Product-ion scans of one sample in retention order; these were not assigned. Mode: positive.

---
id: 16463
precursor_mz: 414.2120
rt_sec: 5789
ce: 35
peaks:
  - [144.9833, 23]
  - [146.9541, 17]
  - [170.2025, 25]
  - [192.2142, 20]
  - [232.2885, 22]
  - [268.0581, 20]
  - [280.3444, 22]
  - [282.1375, 36]
  - [292.3608, 35]
  - [341.2236, 17]
  - [342.3151, 24]
  - [344.3487, 27]
  - [353.2957, 47]
  - [367.9616, 39]
  - [368.8991, 23]
  - [395.0593, 17]
  - [396.3314, 100]
  - [397.2355, 38]

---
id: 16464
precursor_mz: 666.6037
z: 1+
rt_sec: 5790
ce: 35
peaks:
  - [309.2908, 12]
  - [311.1902, 43]
  - [336.2147, 12]
  - [376.2151, 11]
  - [388.9835, 29]
  - [393.3192, 10]
  - [451.1178, 16]
  - [502.7335, 13]
  - [511.1645, 12]
  - [535.0195, 18]
  - [542.7842, 14]
  - [562.5874, 13]
  - [576.7318, 10]
  - [599.1758, 22]
  - [608.4814, 15]
  - [620.1320, 17]
  - [648.3430, 100]
  - [649.1731, 15]

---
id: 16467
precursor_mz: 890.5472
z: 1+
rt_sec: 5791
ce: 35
peaks:
  - [337.3153, 16]
  - [476.2870, 17]
  - [519.1512, 19]
  - [531.9570, 100]
  - [532.7945, 88]
  - [571.4858, 20]
  - [583.4753, 26]
  - [675.3284, 17]
  - [676.4192, 47]
  - [709.1685, 17]
  - [713.6342, 35]
  - [803.9750, 20]
  - [805.4796, 21]
  - [831.6005, 73]
  - [833.3900, 56]
  - [847.3851, 19]
  - [861.2151, 20]
  - [873.6434, 20]

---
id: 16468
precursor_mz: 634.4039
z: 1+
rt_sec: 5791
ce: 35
peaks:
  - [493.4391, 100]
  - [616.4229, 88]

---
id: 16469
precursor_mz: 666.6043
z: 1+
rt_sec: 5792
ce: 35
peaks:
  - [232.9249, 14]
  - [367.2871, 12]
  - [376.3262, 23]
  - [384.4651, 13]
  - [435.9774, 22]
  - [459.1808, 21]
  - [534.3707, 19]
  - [554.4006, 18]
  - [580.4253, 20]
  - [606.3264, 25]
  - [608.2543, 23]
  - [613.1462, 22]
  - [630.4580, 14]
  - [631.3806, 18]
  - [633.6105, 13]
  - [634.9205, 16]
  - [648.2535, 100]
  - [649.0807, 65]

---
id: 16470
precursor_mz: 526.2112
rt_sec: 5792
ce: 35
peaks:
  - [269.3008, 46]
  - [281.1373, 16]
  - [353.3869, 13]
  - [366.2401, 19]
  - [379.3433, 20]
  - [384.2208, 59]
  - [401.3491, 13]
  - [433.3570, 16]
  - [435.9831, 29]
  - [451.3531, 17]
  - [456.4304, 19]
  - [464.9145, 13]
  - [467.3418, 33]
  - [483.3503, 13]
  - [496.1386, 20]
  - [498.3963, 35]
  - [507.5788, 100]
  - [508.4546, 71]

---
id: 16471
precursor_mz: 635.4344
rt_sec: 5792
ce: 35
peaks:
  - [379.1339, 5]
  - [493.4456, 10]
  - [494.5267, 96]
  - [537.3643, 3]
  - [575.4243, 9]
  - [577.3566, 4]
  - [599.8589, 7]
  - [617.3970, 100]

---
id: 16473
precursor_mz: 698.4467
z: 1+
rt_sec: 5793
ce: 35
peaks:
  - [307.3508, 4]
  - [409.1647, 4]
  - [483.5352, 8]
  - [501.4315, 100]
  - [519.3353, 9]
  - [645.3157, 37]
  - [663.1428, 6]
  - [680.3842, 4]

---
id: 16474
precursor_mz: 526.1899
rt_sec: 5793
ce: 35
peaks:
  - [235.1313, 53]
  - [296.1070, 32]
  - [297.3557, 56]
  - [309.1068, 37]
  - [326.2056, 38]
  - [353.3993, 44]
  - [379.4661, 58]
  - [406.4551, 42]
  - [407.1639, 42]
  - [414.3337, 42]
  - [424.3588, 40]
  - [437.1235, 32]
  - [465.2214, 39]
  - [469.5477, 34]
  - [481.0003, 41]
  - [507.3822, 100]
  - [508.2995, 84]
  - [509.3917, 34]

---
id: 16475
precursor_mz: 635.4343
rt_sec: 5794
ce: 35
peaks:
  - [487.9268, 4]
  - [494.4664, 100]
  - [505.0706, 3]
  - [533.0093, 4]
  - [537.4789, 4]
  - [575.4081, 8]
  - [577.4601, 6]
  - [599.6432, 5]
  - [617.3616, 95]
  - [618.1987, 6]

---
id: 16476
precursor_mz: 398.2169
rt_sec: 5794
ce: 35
peaks:
  - [121.1396, 10]
  - [151.1646, 15]
  - [188.0889, 6]
  - [198.2413, 7]
  - [208.0177, 8]
  - [217.1518, 6]
  - [299.8930, 11]
  - [323.3135, 10]
  - [336.0599, 11]
  - [337.9359, 22]
  - [345.9049, 17]
  - [351.4069, 7]
  - [357.2538, 18]
  - [361.3336, 12]
  - [363.2682, 9]
  - [366.2045, 21]
  - [380.2878, 100]
  - [381.3033, 33]

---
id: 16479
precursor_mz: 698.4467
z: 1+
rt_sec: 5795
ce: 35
peaks:
  - [409.3320, 5]
  - [483.4821, 10]
  - [501.4805, 100]
  - [519.5508, 8]
  - [645.3491, 41]
  - [663.2569, 11]
  - [680.5507, 6]

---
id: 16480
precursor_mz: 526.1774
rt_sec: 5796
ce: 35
peaks:
  - [245.1324, 24]
  - [252.1730, 46]
  - [265.2657, 28]
  - [279.8863, 22]
  - [299.3499, 35]
  - [341.2722, 61]
  - [357.2645, 39]
  - [362.3460, 33]
  - [399.2465, 40]
  - [400.4225, 24]
  - [423.3051, 26]
  - [431.3068, 28]
  - [467.3364, 25]
  - [472.3378, 32]
  - [476.4175, 52]
  - [477.2191, 28]
  - [507.5847, 100]
  - [508.4741, 46]

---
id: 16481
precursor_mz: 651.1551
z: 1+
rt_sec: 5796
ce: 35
peaks:
  - [271.0219, 93]
  - [272.1521, 100]
  - [381.3520, 6]
  - [476.2310, 6]
  - [519.0646, 24]
  - [520.1526, 97]
  - [550.6644, 3]
  - [565.4788, 5]
  - [566.2051, 6]
  - [577.3652, 4]
  - [591.4384, 6]
  - [607.9393, 5]
  - [615.2921, 3]
  - [633.4143, 21]
  - [634.4286, 13]

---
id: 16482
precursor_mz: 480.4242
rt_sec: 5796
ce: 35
peaks:
  - [207.1450, 8]
  - [285.3371, 12]
  - [299.2551, 9]
  - [363.7401, 13]
  - [368.2099, 21]
  - [373.2656, 10]
  - [376.3911, 10]
  - [409.0441, 15]
  - [419.1742, 11]
  - [420.3596, 49]
  - [421.5118, 15]
  - [422.3061, 15]
  - [423.3048, 11]
  - [424.0992, 9]
  - [435.2394, 15]
  - [439.7284, 19]
  - [462.4251, 100]
  - [463.3968, 21]

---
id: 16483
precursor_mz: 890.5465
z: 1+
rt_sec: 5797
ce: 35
peaks:
  - [360.9771, 36]
  - [390.2060, 21]
  - [451.2408, 42]
  - [519.4967, 19]
  - [531.5825, 89]
  - [532.5627, 93]
  - [627.6940, 28]
  - [675.3838, 26]
  - [676.4011, 92]
  - [681.5416, 100]
  - [689.7291, 20]
  - [691.5259, 31]
  - [701.6542, 26]
  - [757.3835, 34]
  - [767.3605, 26]
  - [793.4946, 36]
  - [795.4890, 55]
  - [838.4890, 24]

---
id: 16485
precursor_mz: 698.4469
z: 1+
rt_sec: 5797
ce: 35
peaks:
  - [483.4104, 15]
  - [501.3373, 100]
  - [519.4487, 9]
  - [645.3176, 37]
  - [663.2071, 12]
  - [679.7457, 4]
  - [680.5621, 4]

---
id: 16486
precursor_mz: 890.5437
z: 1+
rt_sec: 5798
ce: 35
peaks:
  - [271.0065, 31]
  - [370.2802, 29]
  - [515.4825, 38]
  - [531.6844, 100]
  - [532.5667, 65]
  - [603.5220, 30]
  - [631.1548, 32]
  - [655.2293, 44]
  - [676.4813, 84]
  - [681.4446, 32]
  - [685.5925, 54]
  - [703.5439, 30]
  - [708.0091, 27]
  - [759.2311, 28]
  - [761.4830, 36]
  - [831.4284, 90]
  - [859.3826, 69]
  - [873.7839, 92]

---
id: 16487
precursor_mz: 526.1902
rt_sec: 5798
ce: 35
peaks:
  - [277.3379, 34]
  - [279.2859, 50]
  - [283.2325, 34]
  - [323.3221, 35]
  - [338.3068, 32]
  - [353.1219, 68]
  - [359.3428, 32]
  - [365.3066, 36]
  - [394.1188, 39]
  - [396.3870, 64]
  - [411.4240, 33]
  - [426.4446, 40]
  - [427.4477, 54]
  - [459.5063, 33]
  - [466.5561, 79]
  - [468.3424, 41]
  - [498.2329, 34]
  - [507.7882, 100]

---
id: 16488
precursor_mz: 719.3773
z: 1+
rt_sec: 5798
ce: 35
peaks:
  - [449.3274, 26]
  - [469.1997, 33]
  - [491.3799, 34]
  - [493.4059, 30]
  - [535.2567, 31]
  - [547.5275, 30]
  - [575.5349, 28]
  - [584.4167, 41]
  - [585.4018, 50]
  - [601.4334, 27]
  - [620.7396, 43]
  - [630.5389, 28]
  - [632.9117, 28]
  - [645.5303, 35]
  - [659.2868, 60]
  - [661.4460, 36]
  - [700.4606, 100]
  - [701.3963, 88]

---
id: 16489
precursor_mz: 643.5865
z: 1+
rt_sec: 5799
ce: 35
peaks:
  - [357.3759, 13]
  - [396.3559, 23]
  - [421.0360, 18]
  - [462.0266, 17]
  - [477.2640, 15]
  - [489.1326, 14]
  - [495.7769, 13]
  - [497.1152, 27]
  - [556.3079, 24]
  - [570.6172, 23]
  - [577.5925, 20]
  - [582.2512, 20]
  - [584.8707, 16]
  - [594.6084, 22]
  - [609.1114, 40]
  - [626.1212, 100]
  - [626.8913, 32]
  - [627.5254, 42]

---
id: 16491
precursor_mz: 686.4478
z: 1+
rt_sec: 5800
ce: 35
peaks:
  - [335.3572, 11]
  - [352.4361, 4]
  - [369.0934, 4]
  - [381.1846, 4]
  - [445.5341, 10]
  - [456.3770, 6]
  - [471.3347, 10]
  - [488.4797, 7]
  - [489.4109, 100]
  - [506.9940, 10]
  - [507.6065, 11]
  - [601.3039, 6]
  - [633.2977, 24]
  - [640.5494, 4]
  - [642.2185, 4]
  - [651.5485, 9]
  - [668.0490, 14]
  - [668.8665, 15]

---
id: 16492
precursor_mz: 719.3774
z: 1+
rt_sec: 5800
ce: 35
peaks:
  - [363.4396, 29]
  - [407.4861, 11]
  - [441.2303, 50]
  - [463.5588, 17]
  - [557.6871, 20]
  - [575.2684, 15]
  - [584.5424, 47]
  - [601.2945, 11]
  - [631.0117, 11]
  - [637.2560, 15]
  - [659.4957, 36]
  - [660.4852, 13]
  - [661.3585, 11]
  - [675.5532, 26]
  - [682.4965, 16]
  - [684.5241, 12]
  - [700.8423, 100]
  - [701.7574, 36]

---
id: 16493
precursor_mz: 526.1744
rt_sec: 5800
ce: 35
peaks:
  - [248.2233, 13]
  - [340.2332, 21]
  - [387.3771, 18]
  - [405.3076, 17]
  - [407.4849, 19]
  - [417.2687, 16]
  - [431.4031, 33]
  - [459.1771, 15]
  - [464.3564, 24]
  - [466.2836, 48]
  - [477.3019, 12]
  - [479.1862, 19]
  - [491.4569, 14]
  - [493.8494, 23]
  - [494.8845, 14]
  - [507.4548, 56]
  - [508.2127, 100]
  - [509.2614, 36]

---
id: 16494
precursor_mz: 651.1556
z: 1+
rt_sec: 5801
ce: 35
peaks:
  - [270.9999, 100]
  - [272.1631, 87]
  - [433.1680, 4]
  - [434.0963, 8]
  - [476.1686, 6]
  - [519.3663, 34]
  - [520.0972, 86]
  - [566.2585, 5]
  - [591.5516, 5]
  - [592.4305, 4]
  - [595.3333, 4]
  - [615.5806, 4]
  - [633.3259, 14]
  - [634.4305, 6]

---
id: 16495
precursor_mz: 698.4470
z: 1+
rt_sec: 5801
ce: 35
peaks:
  - [223.0001, 11]
  - [287.1466, 9]
  - [361.3030, 12]
  - [418.6633, 13]
  - [427.3760, 10]
  - [479.4923, 16]
  - [483.4813, 12]
  - [485.2696, 10]
  - [501.5175, 31]
  - [502.4502, 14]
  - [503.2680, 100]
  - [531.6187, 9]
  - [550.1794, 13]
  - [577.4826, 13]
  - [629.5174, 17]
  - [647.4796, 36]
  - [665.1916, 23]
  - [682.4781, 55]

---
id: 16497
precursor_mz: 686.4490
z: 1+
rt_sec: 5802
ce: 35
peaks:
  - [225.2255, 5]
  - [227.2037, 5]
  - [355.1822, 7]
  - [462.5184, 6]
  - [489.4078, 100]
  - [507.3871, 15]
  - [534.1865, 6]
  - [545.4286, 5]
  - [574.5685, 4]
  - [584.2479, 7]
  - [596.7581, 6]
  - [612.7975, 5]
  - [615.6298, 7]
  - [632.7504, 5]
  - [633.4426, 17]
  - [651.1500, 26]
  - [668.0025, 13]
  - [669.0242, 9]

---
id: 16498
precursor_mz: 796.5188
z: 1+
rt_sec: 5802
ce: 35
peaks:
  - [276.8669, 45]
  - [293.2746, 43]
  - [336.9588, 47]
  - [348.0679, 53]
  - [371.7573, 65]
  - [460.2979, 38]
  - [526.4741, 100]
  - [564.6384, 42]
  - [574.5397, 57]
  - [581.4327, 58]
  - [589.4482, 37]
  - [645.0261, 39]
  - [685.0057, 49]
  - [725.4449, 38]
  - [736.3316, 41]
  - [737.6574, 42]
  - [769.4789, 88]
  - [778.6141, 90]

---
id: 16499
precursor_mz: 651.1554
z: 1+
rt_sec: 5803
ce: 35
peaks:
  - [271.0264, 84]
  - [272.1040, 100]
  - [379.3853, 4]
  - [389.3440, 4]
  - [404.2101, 4]
  - [434.1600, 8]
  - [519.0817, 20]
  - [520.2228, 86]
  - [566.1424, 15]
  - [591.3679, 5]
  - [597.6918, 3]
  - [606.6034, 4]
  - [633.2908, 11]
  - [634.1984, 10]

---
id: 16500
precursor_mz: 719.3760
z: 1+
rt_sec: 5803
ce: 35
peaks:
  - [285.2053, 28]
  - [441.1479, 60]
  - [459.4628, 25]
  - [491.3672, 31]
  - [501.3950, 17]
  - [503.3369, 27]
  - [523.3936, 23]
  - [535.1138, 41]
  - [557.4135, 19]
  - [562.6318, 22]
  - [584.2507, 71]
  - [585.4974, 19]
  - [589.5822, 23]
  - [629.3850, 20]
  - [659.4647, 38]
  - [661.4604, 41]
  - [700.3984, 28]
  - [701.4512, 100]

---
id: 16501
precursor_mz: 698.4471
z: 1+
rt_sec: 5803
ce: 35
peaks:
  - [207.2639, 18]
  - [368.2921, 22]
  - [431.1292, 31]
  - [448.1536, 24]
  - [449.3901, 19]
  - [480.2621, 26]
  - [501.4080, 53]
  - [502.2620, 60]
  - [503.3694, 94]
  - [544.5834, 37]
  - [593.1253, 20]
  - [611.6717, 30]
  - [645.5225, 19]
  - [647.3513, 100]
  - [664.4762, 37]
  - [668.5495, 19]
  - [682.2076, 60]
  - [683.5826, 32]

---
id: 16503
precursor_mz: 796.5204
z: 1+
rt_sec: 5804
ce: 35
peaks:
  - [329.1450, 38]
  - [454.8964, 30]
  - [463.2936, 22]
  - [468.1554, 20]
  - [491.4943, 42]
  - [547.6694, 59]
  - [552.4598, 34]
  - [597.1799, 21]
  - [619.4462, 45]
  - [634.4576, 36]
  - [662.3359, 37]
  - [665.8304, 32]
  - [715.4689, 24]
  - [743.7305, 27]
  - [760.9503, 100]
  - [765.9828, 26]
  - [778.1471, 40]
  - [778.8407, 50]

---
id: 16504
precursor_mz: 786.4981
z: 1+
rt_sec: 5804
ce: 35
peaks:
  - [280.0751, 7]
  - [341.9421, 8]
  - [415.3159, 12]
  - [466.4058, 6]
  - [489.4024, 100]
  - [507.3994, 17]
  - [521.6546, 10]
  - [529.4514, 7]
  - [557.3376, 41]
  - [559.1851, 6]
  - [575.1432, 7]
  - [612.7375, 7]
  - [623.8536, 11]
  - [633.2941, 8]
  - [724.0387, 6]
  - [728.6453, 12]
  - [757.7350, 6]
  - [768.4636, 15]

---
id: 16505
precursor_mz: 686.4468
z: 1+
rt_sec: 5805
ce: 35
peaks:
  - [293.2022, 12]
  - [341.2834, 8]
  - [367.2651, 8]
  - [464.4075, 9]
  - [471.2308, 32]
  - [489.5109, 100]
  - [506.7197, 8]
  - [507.4813, 20]
  - [513.7694, 9]
  - [612.3743, 10]
  - [626.4036, 8]
  - [628.3175, 9]
  - [629.3027, 9]
  - [633.4789, 14]
  - [640.2947, 8]
  - [651.4006, 9]
  - [668.1471, 25]
  - [669.4313, 18]

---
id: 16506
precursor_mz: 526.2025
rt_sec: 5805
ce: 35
peaks:
  - [217.1947, 20]
  - [277.2492, 33]
  - [286.0370, 23]
  - [319.9501, 28]
  - [323.2875, 17]
  - [330.8173, 18]
  - [351.2299, 39]
  - [359.3308, 24]
  - [409.7414, 61]
  - [417.4822, 17]
  - [424.1445, 33]
  - [446.7143, 22]
  - [452.9421, 19]
  - [467.1929, 37]
  - [479.2361, 34]
  - [507.5836, 100]
  - [508.5519, 100]
  - [509.4791, 48]

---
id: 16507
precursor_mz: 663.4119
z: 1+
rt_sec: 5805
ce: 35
peaks:
  - [283.0693, 10]
  - [308.9640, 9]
  - [351.3926, 23]
  - [495.5699, 14]
  - [501.5425, 41]
  - [517.2703, 18]
  - [521.9356, 46]
  - [522.5500, 99]
  - [551.3829, 35]
  - [559.5011, 12]
  - [575.4351, 20]
  - [601.2827, 13]
  - [603.6409, 25]
  - [605.2681, 17]
  - [607.3287, 100]
  - [627.4662, 14]
  - [644.7045, 41]
  - [645.5034, 88]

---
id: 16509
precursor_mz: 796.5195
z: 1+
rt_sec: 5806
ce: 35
peaks:
  - [292.8177, 17]
  - [329.1981, 46]
  - [348.9057, 23]
  - [352.7364, 10]
  - [353.9145, 24]
  - [456.3516, 29]
  - [490.5533, 24]
  - [491.2993, 100]
  - [501.3282, 26]
  - [528.5998, 14]
  - [547.5440, 14]
  - [588.6086, 11]
  - [599.5314, 20]
  - [634.3611, 13]
  - [662.5110, 25]
  - [736.5895, 37]
  - [762.9451, 12]
  - [778.4125, 20]

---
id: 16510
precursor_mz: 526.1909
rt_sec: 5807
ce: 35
peaks:
  - [239.0356, 14]
  - [254.1379, 20]
  - [271.2805, 15]
  - [292.8478, 19]
  - [295.2174, 14]
  - [335.3115, 19]
  - [352.2012, 15]
  - [352.8164, 25]
  - [392.1472, 17]
  - [414.2195, 15]
  - [422.1758, 19]
  - [436.5039, 14]
  - [451.8187, 18]
  - [490.5969, 20]
  - [494.2064, 65]
  - [507.4946, 100]
  - [508.4929, 50]
  - [509.7689, 19]

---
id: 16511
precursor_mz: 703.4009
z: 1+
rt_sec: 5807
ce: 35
peaks:
  - [425.2066, 99]
  - [453.3701, 11]
  - [491.3148, 33]
  - [519.3376, 100]
  - [541.3156, 4]
  - [609.3985, 4]
  - [685.2535, 17]

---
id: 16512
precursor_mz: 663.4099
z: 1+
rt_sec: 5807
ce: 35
peaks:
  - [283.3301, 7]
  - [423.3932, 8]
  - [431.2980, 7]
  - [495.2516, 9]
  - [501.4739, 11]
  - [503.2847, 10]
  - [521.5568, 10]
  - [522.5131, 100]
  - [551.2429, 26]
  - [589.3594, 7]
  - [603.2886, 13]
  - [606.7065, 19]
  - [607.4387, 87]
  - [609.2234, 7]
  - [617.1848, 8]
  - [627.3348, 26]
  - [645.4224, 77]
  - [646.3416, 9]

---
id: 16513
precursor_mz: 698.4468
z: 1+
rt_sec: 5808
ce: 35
peaks:
  - [223.0678, 29]
  - [325.1272, 21]
  - [351.2329, 41]
  - [432.5250, 32]
  - [442.0604, 29]
  - [467.3070, 21]
  - [487.2925, 27]
  - [502.4371, 79]
  - [503.4625, 100]
  - [537.4431, 26]
  - [596.4572, 20]
  - [637.4827, 42]
  - [638.5103, 22]
  - [639.5042, 21]
  - [647.3600, 79]
  - [653.7665, 22]
  - [682.4366, 99]
  - [683.0411, 22]

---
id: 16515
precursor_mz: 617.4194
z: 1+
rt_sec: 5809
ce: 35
peaks:
  - [220.9817, 5]
  - [233.2296, 6]
  - [297.1140, 5]
  - [353.2942, 5]
  - [371.3280, 6]
  - [413.4798, 7]
  - [431.4897, 24]
  - [433.2491, 5]
  - [499.4363, 7]
  - [525.2674, 13]
  - [531.2624, 5]
  - [543.5930, 5]
  - [557.4907, 10]
  - [559.4045, 19]
  - [571.2957, 9]
  - [581.4572, 9]
  - [585.2339, 7]
  - [599.4006, 100]

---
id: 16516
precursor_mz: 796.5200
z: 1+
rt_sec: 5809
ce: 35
peaks:
  - [329.2433, 74]
  - [385.3478, 29]
  - [413.1064, 28]
  - [441.4727, 29]
  - [445.5094, 39]
  - [477.1962, 33]
  - [483.3598, 26]
  - [491.2070, 95]
  - [502.4191, 28]
  - [547.3942, 100]
  - [616.2573, 32]
  - [623.5333, 29]
  - [633.5199, 31]
  - [705.5562, 25]
  - [744.3058, 36]
  - [763.4283, 32]
  - [778.9510, 73]
  - [779.7426, 57]

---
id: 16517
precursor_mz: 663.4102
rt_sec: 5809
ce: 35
peaks:
  - [265.0631, 7]
  - [491.4845, 10]
  - [495.3281, 7]
  - [499.4961, 6]
  - [501.3882, 22]
  - [521.4272, 14]
  - [522.4879, 70]
  - [529.4476, 7]
  - [551.2983, 20]
  - [561.3934, 7]
  - [575.3716, 7]
  - [577.2487, 7]
  - [589.4786, 10]
  - [603.6016, 22]
  - [605.4914, 8]
  - [607.3480, 100]
  - [627.6714, 15]
  - [645.1782, 95]

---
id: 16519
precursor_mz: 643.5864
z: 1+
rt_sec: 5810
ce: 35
peaks:
  - [180.9449, 22]
  - [268.1548, 22]
  - [369.0602, 24]
  - [371.4232, 26]
  - [387.1615, 21]
  - [459.2806, 65]
  - [461.4399, 26]
  - [511.1553, 25]
  - [538.8919, 34]
  - [556.3200, 33]
  - [566.8206, 64]
  - [584.4228, 38]
  - [595.0324, 44]
  - [603.1722, 45]
  - [609.1290, 59]
  - [621.1251, 25]
  - [626.4893, 100]
  - [627.4479, 88]

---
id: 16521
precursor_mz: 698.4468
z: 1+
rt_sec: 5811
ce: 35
peaks:
  - [317.1843, 6]
  - [325.1212, 6]
  - [336.7271, 8]
  - [410.8542, 9]
  - [427.4728, 5]
  - [445.5164, 10]
  - [484.5092, 19]
  - [501.4812, 53]
  - [502.3800, 100]
  - [520.3165, 8]
  - [531.5421, 10]
  - [569.3797, 6]
  - [625.3787, 11]
  - [639.7405, 7]
  - [646.5289, 65]
  - [664.0534, 33]
  - [680.8746, 21]
  - [681.7063, 9]

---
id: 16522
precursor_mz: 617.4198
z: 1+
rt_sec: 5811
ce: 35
peaks:
  - [285.2965, 5]
  - [299.2988, 9]
  - [355.1982, 7]
  - [363.1754, 6]
  - [365.2075, 5]
  - [377.2885, 7]
  - [431.3514, 31]
  - [457.4293, 6]
  - [511.4235, 6]
  - [515.3806, 5]
  - [523.2911, 5]
  - [529.5150, 5]
  - [557.3068, 8]
  - [559.4482, 26]
  - [569.2916, 5]
  - [575.4246, 6]
  - [581.4563, 13]
  - [599.4390, 100]

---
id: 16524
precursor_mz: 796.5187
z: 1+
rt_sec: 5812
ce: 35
peaks:
  - [329.2184, 100]
  - [375.4263, 41]
  - [385.1251, 29]
  - [437.1857, 40]
  - [443.3380, 26]
  - [491.4517, 94]
  - [519.4688, 52]
  - [547.3057, 66]
  - [605.3368, 22]
  - [609.0447, 32]
  - [643.4341, 26]
  - [651.5158, 24]
  - [669.7227, 35]
  - [680.7100, 23]
  - [683.5168, 25]
  - [737.3110, 29]
  - [761.9332, 31]
  - [779.4322, 42]

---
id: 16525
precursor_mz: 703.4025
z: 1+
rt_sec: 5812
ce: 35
peaks:
  - [425.1620, 100]
  - [453.2828, 7]
  - [491.3242, 24]
  - [519.4111, 81]
  - [520.2350, 3]
  - [684.9987, 7]

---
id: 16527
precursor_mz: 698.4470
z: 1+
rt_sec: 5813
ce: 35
peaks:
  - [396.7649, 5]
  - [443.3118, 5]
  - [453.3243, 5]
  - [481.4012, 5]
  - [484.4088, 6]
  - [501.5023, 30]
  - [502.3657, 100]
  - [505.5516, 5]
  - [520.0038, 5]
  - [610.6032, 8]
  - [612.0207, 4]
  - [625.5829, 8]
  - [628.3362, 9]
  - [646.4478, 52]
  - [663.2328, 11]
  - [664.3027, 14]
  - [667.3184, 5]
  - [681.5185, 9]

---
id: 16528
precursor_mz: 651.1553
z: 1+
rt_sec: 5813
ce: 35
peaks:
  - [271.0774, 100]
  - [433.1143, 5]
  - [475.0416, 3]
  - [519.0877, 61]
  - [565.2017, 6]

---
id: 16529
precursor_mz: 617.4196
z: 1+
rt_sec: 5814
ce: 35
peaks:
  - [220.9929, 10]
  - [247.0895, 8]
  - [311.2446, 8]
  - [353.3464, 5]
  - [377.4143, 9]
  - [379.3119, 11]
  - [427.3878, 7]
  - [431.2949, 28]
  - [459.3503, 7]
  - [499.5135, 6]
  - [529.2853, 6]
  - [541.3071, 10]
  - [543.1713, 7]
  - [557.4808, 14]
  - [559.4354, 18]
  - [581.3768, 23]
  - [599.3387, 100]
  - [599.9711, 6]

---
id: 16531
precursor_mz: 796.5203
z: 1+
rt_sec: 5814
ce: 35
peaks:
  - [255.1102, 24]
  - [293.3342, 31]
  - [329.1553, 39]
  - [441.4322, 39]
  - [490.1052, 20]
  - [491.3729, 100]
  - [513.2942, 22]
  - [539.3802, 36]
  - [547.3528, 50]
  - [561.6808, 20]
  - [617.4835, 20]
  - [649.1213, 19]
  - [665.5274, 23]
  - [669.6530, 32]
  - [683.2952, 23]
  - [698.3065, 20]
  - [737.2585, 28]
  - [753.5267, 26]

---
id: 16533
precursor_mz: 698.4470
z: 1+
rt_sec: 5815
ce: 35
peaks:
  - [333.3518, 6]
  - [484.3810, 10]
  - [485.4335, 5]
  - [493.4813, 6]
  - [501.7440, 32]
  - [502.4977, 100]
  - [529.3819, 5]
  - [537.1408, 6]
  - [538.7415, 5]
  - [599.1886, 6]
  - [611.5757, 5]
  - [619.5756, 6]
  - [646.4672, 58]
  - [655.2476, 6]
  - [664.2881, 20]
  - [667.1902, 5]
  - [680.4601, 9]
  - [681.6578, 11]

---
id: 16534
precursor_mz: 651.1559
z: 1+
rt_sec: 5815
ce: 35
peaks:
  - [271.0673, 100]
  - [403.1306, 3]
  - [433.1203, 6]
  - [475.1483, 4]
  - [519.1758, 63]
  - [565.0493, 6]

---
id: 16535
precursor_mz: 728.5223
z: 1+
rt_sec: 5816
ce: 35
peaks:
  - [221.0283, 14]
  - [263.3325, 11]
  - [337.2977, 6]
  - [445.4146, 7]
  - [459.4413, 7]
  - [468.2711, 8]
  - [480.3937, 7]
  - [513.6006, 13]
  - [522.8067, 8]
  - [531.1682, 6]
  - [550.6563, 9]
  - [561.5800, 9]
  - [599.5295, 70]
  - [670.6322, 10]
  - [682.2481, 20]
  - [693.5508, 8]
  - [710.7999, 100]
  - [711.5806, 15]

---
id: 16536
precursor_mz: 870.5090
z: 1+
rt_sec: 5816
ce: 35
peaks:
  - [277.2168, 7]
  - [278.9983, 19]
  - [322.8325, 29]
  - [367.0842, 12]
  - [411.0955, 12]
  - [412.7947, 8]
  - [455.1534, 7]
  - [499.2191, 7]
  - [541.3042, 7]
  - [542.4675, 12]
  - [616.7394, 7]
  - [617.6139, 14]
  - [645.3624, 8]
  - [673.1512, 100]
  - [705.3480, 11]
  - [706.4313, 46]
  - [810.5839, 8]
  - [812.8951, 7]

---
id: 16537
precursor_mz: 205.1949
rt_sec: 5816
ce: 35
peaks:
  - [80.8693, 9]
  - [94.9550, 31]
  - [107.0215, 12]
  - [109.0430, 36]
  - [120.9698, 54]
  - [123.0896, 15]
  - [135.0806, 44]
  - [149.1557, 100]
  - [163.1305, 14]
  - [177.2220, 4]
  - [187.0797, 3]

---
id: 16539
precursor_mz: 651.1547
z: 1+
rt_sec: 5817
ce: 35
peaks:
  - [271.0272, 100]
  - [433.1039, 5]
  - [475.1230, 3]
  - [519.0927, 66]
  - [565.0305, 5]

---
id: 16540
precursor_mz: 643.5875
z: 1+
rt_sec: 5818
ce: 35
peaks:
  - [209.0954, 17]
  - [295.1777, 10]
  - [337.3474, 13]
  - [339.1580, 29]
  - [353.2195, 15]
  - [363.1109, 10]
  - [381.2427, 14]
  - [383.1666, 15]
  - [395.3990, 14]
  - [453.0947, 11]
  - [455.2707, 15]
  - [513.4124, 11]
  - [525.4498, 12]
  - [583.5912, 11]
  - [585.4778, 17]
  - [586.3679, 15]
  - [625.3571, 100]
  - [626.3412, 23]

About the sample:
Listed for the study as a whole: Petroselinum crispum, blank sample
Instrument: LTQ-FT (Thermo Fisher Scientific)
Run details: cultivar: Paramount; organism: Petroselinum crispum; treatment: greenhouse grown; tissue: shoot
Title: LC-MS analysis of parsley
Accession: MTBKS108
